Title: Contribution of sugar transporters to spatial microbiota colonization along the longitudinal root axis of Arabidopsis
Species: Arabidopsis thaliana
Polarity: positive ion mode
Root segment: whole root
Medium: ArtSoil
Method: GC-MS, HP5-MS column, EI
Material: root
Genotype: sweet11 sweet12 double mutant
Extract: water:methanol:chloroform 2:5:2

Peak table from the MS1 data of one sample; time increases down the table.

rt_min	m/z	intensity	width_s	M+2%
23.52	196.0	1.8e3	2	-
23.53	211.1	2.8e3	3	-
23.53	469.4	1.9e3	2	-
23.53	72.0	1.6e3	48	-
23.61	315.0	2.2e3	9	-
23.67	362.1	2.1e3	3	-
23.67	305.1	1.5e3	7	-
23.67	361.2	5.1e3	2	-
23.68	393.2	7.1e3	2	-
23.68	450.2	4.3e3	2	26
23.68	321.1	4.2e3	2	-
23.68	232.1	3.5e3	2	-
23.68	243.1	2.3e3	3	-
23.68	394.2	3.1e3	2	-
23.70	340.0	1.6e3	3	-
23.70	415.1	9.4e3	3	-
23.70	402.0	3.0e3	3	-
23.70	475.0	2.5e3	3	-
23.70	250.9	2.2e3	4	-
23.70	266.0	2.1e3	4	-
23.70	205.0	5.0e3	4	-
23.70	324.9	4.8e3	3	-
23.70	206.1	3.1e3	4	-
23.70	353.0	2.5e3	2	-
23.70	359.0	2.4e3	3	-
23.71	267.0	1.2e4	3	-
23.71	505.1	7.8e3	3	17
23.71	370.1	6.4e3	3	-
23.71	279.0	5.4e3	3	-
23.71	371.1	4.6e3	3	-
23.71	268.0	3.9e3	3	-
23.71	145.0	3.5e3	3	-
23.71	577.2	2.5e3	2	-
23.71	413.0	2.3e3	3	-
23.71	460.9	2.1e3	3	-
23.71	325.9	1.9e3	3	-
23.71	327.0	8.8e3	4	-
23.71	401.0	8.2e3	2	-
23.71	265.0	5.9e3	3	-
23.71	339.0	4.4e3	2	-
23.71	403.0	3.2e3	3	-
23.71	417.0	3.0e3	3	-
23.71	489.1	2.6e3	2	-
23.71	280.1	2.5e3	1	-
23.71	399.0	3.5e3	3	-
23.91	211.0	2.1e3	3	-
23.91	61.0	2.1e3	4	-
23.91	167.0	2.0e3	3	-
23.92	241.2	4.0e3	2	-
23.92	128.1	2.9e3	3	-
23.92	104.0	2.2e3	3	-
23.92	206.0	2.0e3	4	-
23.92	138.0	1.9e3	3	-
23.92	485.4	1.8e3	3	-
23.92	166.0	1.7e3	3	-
23.92	146.1	1.1e4	2	-
23.92	177.1	1.1e4	2	-
23.92	175.1	1.1e4	2	-
23.92	83.1	1.1e4	3	-
23.92	189.1	9.2e3	2	-
23.92	303.3	8.5e3	2	-
23.92	158.0	7.2e3	2	-
23.92	247.2	6.9e3	2	-
23.92	171.1	6.8e3	2	-
23.92	245.2	6.6e3	2	-
23.92	197.1	5.2e3	2	-
23.92	179.1	4.6e3	3	-
23.92	219.1	4.2e3	3	-
23.92	172.1	3.8e3	2	-
23.92	139.1	3.8e3	2	-
23.92	156.1	3.7e3	3	-
23.92	101.0	3.4e3	3	-
23.92	181.1	3.4e3	3	-
23.92	92.0	3.3e3	3	-
23.92	216.2	3.2e3	2	-
23.92	176.1	2.8e3	2	-
23.92	182.1	2.5e3	2	-
23.92	243.1	2.4e3	2	-
23.92	289.2	2.4e3	2	-
23.92	190.1	2.4e3	3	-
23.92	153.1	2.3e3	3	-
23.92	315.1	2.2e3	3	-
23.92	202.1	2.2e3	2	-
23.92	353.3	2.2e3	2	-
23.92	154.0	1.9e3	3	-
23.92	194.0	1.7e3	3	-
23.92	170.0	1.7e3	3	-
23.92	91.0	1.5e4	2	-
23.92	173.1	1.4e4	2	-
23.92	111.1	1.3e4	2	25
23.92	203.1	1.2e4	2	-
23.92	155.1	1.1e4	2	-
23.92	215.1	1.1e4	2	-
23.92	67.0	1.0e4	2	-
23.92	157.1	9.3e3	2	-
23.92	199.1	8.5e3	2	-
23.92	329.3	8.3e3	2	-
23.92	134.1	8.3e3	3	-
23.92	137.1	8.0e3	2	-
23.92	201.1	7.4e3	2	-
